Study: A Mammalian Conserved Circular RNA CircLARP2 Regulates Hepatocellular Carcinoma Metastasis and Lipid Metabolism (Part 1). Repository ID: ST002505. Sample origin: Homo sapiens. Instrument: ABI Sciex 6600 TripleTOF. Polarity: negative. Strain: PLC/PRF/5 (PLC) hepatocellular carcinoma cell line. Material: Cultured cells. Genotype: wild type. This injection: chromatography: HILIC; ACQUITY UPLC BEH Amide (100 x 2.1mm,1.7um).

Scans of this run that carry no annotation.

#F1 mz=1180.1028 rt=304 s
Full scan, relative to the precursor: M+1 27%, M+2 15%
141.0185,2.4 305.0223,2.9
360.0688,2.8 387.0265,7.7
442.0628,7.9 469.0213,8.2
497.1096,2.4 524.0828,5.9
551.0362,13.1 579.1049,2.4
606.0776,11.4 633.0277,23.4
661.1203,3.4 688.0746,35.3
715.0263,19.0 743.1200,2.4
770.0735,44.8 771.0759,2.4
797.0310,24.8 852.0872,100.0
853.0923,3.5 879.0273,5.5
934.0754,40.9 935.0848,5.8
961.0694,4.0 1016.0945,60.8
1017.0667,3.5 1098.0837,13.3

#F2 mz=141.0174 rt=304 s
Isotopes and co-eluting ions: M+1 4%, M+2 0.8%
59.0172,100.0

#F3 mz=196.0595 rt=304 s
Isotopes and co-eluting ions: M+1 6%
59.0140,11.7 68.0499,2.1
114.0560,100.0

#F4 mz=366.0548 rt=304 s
59.0129,1.4 72.0075,1.4
86.0228,1.4 106.0473,2.9
107.0466,2.9 114.0575,100.0
156.0371,1.4 201.0175,1.4
202.0508,63.0 203.0527,2.9
284.0433,1.4

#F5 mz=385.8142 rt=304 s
59.0129,74.2 141.0168,100.0
202.0448,3.6 223.0210,1.4

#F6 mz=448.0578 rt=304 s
59.0161,2.4 118.9653,3.6
141.0151,26.6 201.0235,2.4
202.0468,100.0 203.0287,1.2
203.0487,4.8 283.9510,1.2
284.0528,51.6 285.0459,1.2

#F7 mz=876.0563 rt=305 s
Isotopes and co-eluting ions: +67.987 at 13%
141.0135,9.9 223.0189,9.9
246.9812,4.0 304.0660,4.0
304.0807,2.0 305.0199,100.0
306.0219,2.0 320.9908,4.0
328.9775,4.0 328.9877,2.0
387.0237,82.4 388.0278,4.0
410.9824,14.7 466.0347,21.7
469.0273,34.0 492.9828,12.0
548.0256,26.9 551.0263,9.9
574.9734,7.9 575.0004,12.4
630.0298,54.0 631.0389,4.0
633.0277,4.0 656.9972,5.9
657.0224,4.0 712.0123,36.7
794.0269,31.2 795.0329,4.0

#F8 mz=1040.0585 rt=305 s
305.0199,5.2 384.0220,3.4
387.0209,3.4 410.9795,8.6
466.0256,5.2 466.0438,5.2
469.0273,5.2 492.9921,5.2
548.0190,5.2 548.0519,3.4
551.0230,3.4 551.0428,3.4
575.0038,6.9 630.0333,19.6
657.0044,8.6 712.0311,42.3
738.9965,9.7 791.5423,3.4
794.0309,85.1 794.9616,5.2
795.0250,6.9 820.9902,11.2
821.0345,5.2 876.0345,100.0
876.9664,6.9 958.0312,39.0
959.0275,5.2 1040.0446,5.2

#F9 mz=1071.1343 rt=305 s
305.0125,9.8 360.0608,9.8
387.0182,24.0 442.0776,20.2
469.0334,19.1 497.1033,7.9
524.0699,30.4 551.0230,25.3
579.1083,28.0 606.0637,36.6
633.0383,13.5 634.0321,7.9
661.1167,25.6 688.0894,49.4
715.0263,16.2 738.9889,9.8
743.1200,100.0 770.0774,23.7
797.0270,9.8 797.0627,7.9
820.9862,12.0 825.1262,78.4
852.0994,11.8 902.9930,7.8
903.0226,15.7 907.1188,65.7
989.0842,7.8 989.1505,9.8

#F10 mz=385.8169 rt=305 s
59.0162,81.5 141.0186,100.0

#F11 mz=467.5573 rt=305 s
59.0119,3.0 114.0546,56.1
141.0186,23.5 196.0563,100.0
197.0630,2.0 278.0627,1.5

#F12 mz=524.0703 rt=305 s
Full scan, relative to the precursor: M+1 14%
59.0140,4.3 114.0561,15.3
141.0170,34.7 196.0583,100.0
223.0192,2.4 278.0604,5.6
360.0693,1.2

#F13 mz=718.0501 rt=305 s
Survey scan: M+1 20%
59.0140,1.2 141.0170,31.0
142.0216,1.3 223.0171,29.6
224.0234,1.9 225.0256,1.1
305.0227,100.0 306.0273,4.6
307.0285,4.5 308.0363,3.5
387.0242,57.7 388.0228,2.8
389.0281,2.5 390.0293,4.5
469.0280,10.7

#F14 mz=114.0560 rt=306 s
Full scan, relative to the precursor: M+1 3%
59.0119,20.0 68.0535,20.0
86.0216,20.0 114.0576,100.0

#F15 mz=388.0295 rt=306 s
59.0140,61.3 60.0167,14.6
141.0186,100.0 142.0199,56.0

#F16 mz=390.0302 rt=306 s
59.0151,39.0 60.0189,6.1
61.0169,5.0 61.9866,3.9
62.0220,1.5 141.0186,100.0
142.0199,95.6 143.0214,9.6
143.9909,2.3 144.0010,1.5
144.0314,4.3

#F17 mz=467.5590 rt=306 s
59.0119,20.0 141.0220,100.0
142.0199,80.0 143.0180,40.0
143.9892,20.0 144.0179,40.0
223.0129,20.0

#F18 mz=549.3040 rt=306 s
141.0136,100.0 364.0986,100.0

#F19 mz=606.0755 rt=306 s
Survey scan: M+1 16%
59.0130,1.9 114.0546,4.5
141.0186,48.3 196.0603,100.0
197.0630,1.5 223.0171,14.6
278.0580,23.1 305.0203,10.0
360.0612,20.1 442.0752,2.0

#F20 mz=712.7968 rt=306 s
59.0108,1.2 114.0576,11.0
141.0170,49.2 142.0182,1.2
196.0563,100.0 197.0591,2.4
223.0171,22.3 278.0604,56.7
279.0571,1.2 304.0639,1.2
305.0178,52.4 329.9778,1.2
360.0666,86.0 361.0511,3.6
361.0778,2.4 385.0309,3.6
387.0214,13.8 410.9743,1.2
411.9805,1.2 440.6789,1.2
442.0605,34.5 443.0625,1.2
466.0231,2.4 466.0383,2.4
466.9457,1.2 466.9731,2.4
467.0216,2.4 524.0771,3.6

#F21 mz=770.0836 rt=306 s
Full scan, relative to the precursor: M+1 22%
114.0561,1.4 141.0170,27.9
196.0583,29.7 223.0192,25.2
278.0604,31.5 305.0227,65.7
306.0322,1.5 360.0639,94.7
361.0645,1.8 387.0297,38.6
442.0693,100.0 443.0714,2.5
469.0249,7.1 524.0674,28.7
525.0812,1.0 551.0270,1.4
606.0749,6.1

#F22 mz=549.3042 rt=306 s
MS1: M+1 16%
59.0118,4.0 60.0221,1.3
141.0169,100.0 142.0215,44.2
143.0179,1.3 223.0211,3.3
224.0316,3.9

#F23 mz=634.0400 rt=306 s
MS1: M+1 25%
59.0151,4.0 141.0169,100.0
142.0198,27.3 143.0213,1.3
223.0191,40.6 224.0232,21.6
225.0233,1.0 305.0225,52.0
306.0270,41.3 307.0258,2.4
387.0267,6.8 388.0308,9.9

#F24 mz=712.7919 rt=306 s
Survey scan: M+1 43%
59.0140,1.9 141.0185,100.0
142.0198,35.4 143.0213,3.7
223.0170,46.9 224.0274,32.9
225.0275,2.8 305.0201,53.4
306.0270,52.4 307.0258,3.7
387.0212,9.5 388.0225,17.8
466.9576,1.9 467.0183,2.8
470.0294,1.9

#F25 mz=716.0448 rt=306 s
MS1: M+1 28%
59.0140,2.1 141.0185,39.0
142.0198,9.4 223.0191,35.0
224.0232,16.2 305.0225,100.0
306.0246,60.4 307.0258,2.8
387.0239,39.6 388.0253,47.6
389.0334,2.3 469.0215,3.2
470.0294,9.4 552.0232,1.1

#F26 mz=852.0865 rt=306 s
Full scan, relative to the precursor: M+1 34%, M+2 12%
59.0151,1.1 114.0576,1.4
141.0169,36.4 142.0181,3.6
196.0582,16.2 223.0191,24.3
224.0253,5.2 278.0602,7.2
305.0201,85.2 306.0295,25.7
307.0283,1.1 360.0690,69.1
361.0589,2.6 385.8169,1.1
387.0239,58.2 388.0308,16.7
442.0690,95.9 443.0741,4.1
469.0246,27.6 470.0263,4.9
524.0703,100.0 525.0744,3.0
551.0300,9.6 606.0779,37.8
607.0850,1.7 633.0281,2.6
688.0677,10.9 770.0662,1.4

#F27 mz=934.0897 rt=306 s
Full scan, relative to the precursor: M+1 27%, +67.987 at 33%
59.0118,1.2 141.0185,7.2
196.0582,8.0 223.0211,13.6
278.0579,7.3 305.0201,43.9
306.0172,1.6 360.0663,32.4
361.0723,1.6 387.0239,67.9
388.0225,2.0 442.0631,90.4
443.0859,2.9 469.0215,37.8
470.0294,3.5 524.0703,91.7
525.0776,4.6 551.0333,32.3
552.0331,2.2 606.0710,100.0
607.0746,6.6 633.0245,11.7
688.0750,56.1 689.0817,4.6
715.0530,2.8 770.0818,21.6
771.0764,3.1 852.0959,3.7

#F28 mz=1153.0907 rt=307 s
141.0169,6.8 223.0211,5.5
305.0225,33.3 387.0239,26.7
469.0368,34.1 551.0267,64.3
552.0298,5.5 606.0779,5.5
633.0316,96.4 634.0325,9.5
688.0714,10.1 715.0305,95.2
716.0266,9.1 770.0779,18.2
770.1169,5.4 797.0434,100.0
798.0394,11.7 798.0672,5.4
825.1348,9.3 852.1000,6.8
879.0404,33.2 880.0405,6.8
907.1151,6.8 961.0177,21.3
989.1246,6.8 1016.0548,5.5
1043.0382,8.8 1043.0609,8.3

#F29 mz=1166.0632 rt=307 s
141.0185,9.7 223.0233,8.3
305.0250,30.1 306.0369,2.6
387.0239,66.8 388.0142,2.6
469.0276,60.6 470.0263,6.5
551.0300,68.7 552.0266,5.2
633.0352,73.6 634.0396,7.5
715.0342,100.0 716.0378,7.0
716.0792,3.9 796.9680,3.8
797.0355,80.8 798.0315,10.8
879.0487,60.9 880.0322,5.2
961.0526,76.5 962.0068,3.9
962.0504,9.6 1043.0609,65.3
1044.0322,12.2 1044.0686,6.5
1125.0446,36.7 1126.0393,9.6

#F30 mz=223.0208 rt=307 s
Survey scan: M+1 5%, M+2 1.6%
59.0183,100.0

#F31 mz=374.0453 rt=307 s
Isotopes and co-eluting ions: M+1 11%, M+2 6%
59.0151,52.3 128.0348,100.0
141.0202,1.1 150.0181,1.3
210.0337,7.1 232.0179,1.4

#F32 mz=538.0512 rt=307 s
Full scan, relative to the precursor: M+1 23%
127.9967,1.8 128.0364,46.7
129.0368,1.1 141.0202,9.6
210.0378,100.0 211.0001,3.3
211.0409,2.6 232.0222,23.0
232.9820,1.4 292.0442,5.6
293.0079,1.1 314.0257,20.5
314.9825,1.1 396.0321,1.5

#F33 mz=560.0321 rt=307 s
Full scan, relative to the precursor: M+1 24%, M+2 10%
128.0348,14.2 141.0152,4.6
150.0164,4.6 210.0398,39.0
210.9980,1.9 231.9943,1.8
232.0200,66.7 232.9777,1.9
292.0394,1.9 314.0232,100.0
314.9825,4.6 315.0224,1.9
396.0237,7.5 396.0545,1.9
396.9834,2.8

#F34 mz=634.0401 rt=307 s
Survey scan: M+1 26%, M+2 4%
59.0140,4.9 141.0169,100.0
142.0198,28.5 143.0213,1.6
223.0191,35.9 224.0232,18.0
225.0254,1.1 305.0201,55.7
306.0246,45.0 307.0308,1.5
387.0239,7.3 388.0308,10.9

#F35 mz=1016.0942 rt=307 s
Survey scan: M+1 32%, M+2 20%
141.0169,61.8 142.0232,20.9
196.0601,2.2 223.0191,35.0
224.0232,16.0 305.0250,54.6
306.0246,43.4 307.0258,3.1
360.0637,7.7 387.0212,27.4
388.0170,9.7 442.0690,18.8
469.0246,27.8 524.0735,49.0
525.0744,2.7 551.0300,20.7
606.0710,45.7 607.0608,2.7
607.0815,2.7 633.0316,23.2
688.0787,100.0 689.0595,6.2
715.0342,9.4 770.0818,45.1
771.0764,2.7 797.0553,4.5
852.0713,18.6 934.1060,4.6

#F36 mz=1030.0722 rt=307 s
305.0250,8.3 374.0456,3.9
387.0295,16.3 388.0280,3.9
442.0749,3.9 456.0486,4.9
469.0307,15.1 478.0293,5.9
524.0671,21.8 551.0300,9.8
552.0430,5.8 560.0315,15.7
606.0572,6.6 633.0316,15.5
642.0361,71.1 688.0714,21.2
702.0483,10.3 715.0380,8.2
724.0388,60.2 770.0895,6.8
771.0647,4.9 797.0315,4.9
806.0420,100.0 807.0156,11.3
807.0436,6.2 852.0959,4.9
888.0495,23.1 970.0557,17.4

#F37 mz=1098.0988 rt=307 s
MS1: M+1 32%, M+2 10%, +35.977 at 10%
141.0202,2.6 305.0274,7.4
360.0610,2.0 387.0239,9.8
442.0602,6.5 469.0276,14.7
524.0800,8.3 551.0267,22.3
552.0298,2.0 606.0745,34.0
607.0608,2.0 607.0885,2.6
633.0352,21.1 634.0184,2.0
642.0432,4.0 688.0750,33.7
689.0817,2.6 715.0418,29.2
716.0378,2.0 770.0818,100.0
771.0725,10.6 797.0474,10.7
852.0672,27.4 853.0888,2.6
879.0279,3.3 934.0974,28.9
935.0983,2.6 1016.0772,6.3

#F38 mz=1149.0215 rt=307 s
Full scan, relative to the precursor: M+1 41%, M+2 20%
141.0185,4.7 223.0211,2.8
305.0176,9.0 387.0239,20.4
469.0246,28.3 551.0267,29.9
633.0281,61.3 634.0396,3.7
656.9904,8.6 715.0418,48.6
716.0153,3.7 716.0453,3.7
739.0008,22.1 740.0096,2.8
797.0355,82.4 798.0315,3.7
821.0109,66.0 821.9814,4.7
879.0487,24.0 903.0105,87.0
904.0115,7.5 961.0526,27.3
985.0145,100.0 985.9894,4.7
1043.0564,4.7 1067.0082,34.0
1068.0089,3.7 1149.0333,5.8

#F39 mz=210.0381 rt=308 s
82.0302,1.1 84.0494,1.1
128.0380,100.0

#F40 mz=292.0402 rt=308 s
128.0348,100.0

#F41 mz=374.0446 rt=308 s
128.0332,100.0 150.0215,2.5
210.0398,6.9 232.0136,1.5

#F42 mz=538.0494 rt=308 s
128.0348,52.1 141.0169,3.3
210.0378,100.0 211.0429,1.2
232.0179,13.3 292.0394,4.1
314.0207,19.1 396.0321,1.4

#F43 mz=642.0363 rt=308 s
150.0215,1.6 232.0179,24.3
314.0232,100.0 314.9850,1.2
315.0175,1.2 396.0293,27.4
478.0201,5.5

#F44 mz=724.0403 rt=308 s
223.0211,1.4 232.0222,10.4
305.0225,1.4 314.0232,100.0
314.9825,1.4 315.0224,2.7
396.0265,68.9 396.9862,3.4
397.0226,1.4 469.0307,1.4
478.0262,43.1 478.9760,1.4
479.0006,2.0 479.0160,1.4
560.0381,13.5 560.9996,1.4
561.0262,1.4

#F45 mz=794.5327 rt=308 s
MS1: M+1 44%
223.0128,8.5 232.0157,34.0
314.0256,100.0 315.0249,8.5
396.0349,83.2 397.0282,8.5
405.0110,8.5 466.0168,8.5
478.0262,51.0 478.0447,85.6
545.0071,8.5 560.0282,34.0
560.0515,8.5 576.0019,8.5
630.0266,8.5 630.9616,25.5
738.9778,8.5

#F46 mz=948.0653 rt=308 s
210.0337,1.9 305.0250,4.3
314.0132,3.0 374.0401,5.0
387.0239,7.4 396.0237,10.3
456.0455,12.4 469.0276,4.5
478.0232,24.1 538.0130,3.1
538.0358,3.1 538.0587,4.0
551.0167,2.7 560.0381,81.6
561.0395,4.4 620.0534,7.2
640.0189,1.9 642.0325,79.8
642.9871,1.9 643.0120,2.4
702.0557,3.5 724.0350,100.0
725.0145,7.6 725.0562,5.9
784.0416,1.9 806.0380,22.3
807.0475,2.8 888.0495,7.7

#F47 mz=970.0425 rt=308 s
223.0170,1.2 292.0466,1.2
305.0176,1.2 305.0397,1.2
314.0256,5.9 374.0483,1.8
387.0322,1.8 388.0225,1.2
396.0293,8.8 456.0455,3.0
469.0215,2.4 478.0232,28.3
479.0222,1.8 538.0619,1.2
560.0315,68.8 561.0029,2.4
620.0534,1.8 642.0361,100.0
642.9764,1.8 642.9907,2.9
643.0405,3.9 724.0312,61.6
724.9805,1.8 725.0372,7.0
806.0380,28.7 807.0076,2.4
807.0396,2.9 888.0411,7.7

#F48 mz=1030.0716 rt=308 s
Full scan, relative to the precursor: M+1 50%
305.0250,1.5 314.0182,1.5
314.0331,1.1 374.0456,1.1
387.0239,4.3 396.0293,1.9
456.0425,1.9 469.0276,1.9
478.0324,10.5 538.0521,2.8
551.0366,2.3 560.0315,22.9
620.0289,1.9 633.0316,1.9
642.0361,54.3 643.0405,3.2
702.0370,2.7 724.0463,42.6
725.0145,1.9 725.0372,2.1
784.0887,1.5 797.0434,2.2
806.0340,100.0 807.0475,7.9
888.0411,25.6 889.0547,2.2
889.0798,2.2 970.0338,8.3

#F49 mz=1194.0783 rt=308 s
141.0219,1.8 314.0256,2.5
387.0129,1.8 456.0425,1.8
469.0246,2.5 478.0078,1.8
551.0101,1.8 551.0266,1.8
560.0182,3.5 633.0210,2.5
642.0219,10.4 702.0482,2.5
715.0530,2.5 724.0236,10.4
797.0275,3.1 806.0340,38.9
866.0242,2.5 866.0491,2.5
888.0411,19.3 889.0422,2.5
970.0382,100.0 971.0056,2.4
971.0582,5.2 1030.0637,2.5
1052.0474,20.8 1053.0549,2.5
1134.0361,33.7 1134.9827,2.5

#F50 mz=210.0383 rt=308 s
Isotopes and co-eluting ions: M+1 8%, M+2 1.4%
82.0302,1.2 128.0396,100.0

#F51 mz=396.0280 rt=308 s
78.9581,1.1 148.0352,1.1
150.0198,69.8 151.0248,1.1
231.2886,1.1 232.0200,100.0
232.9820,1.1
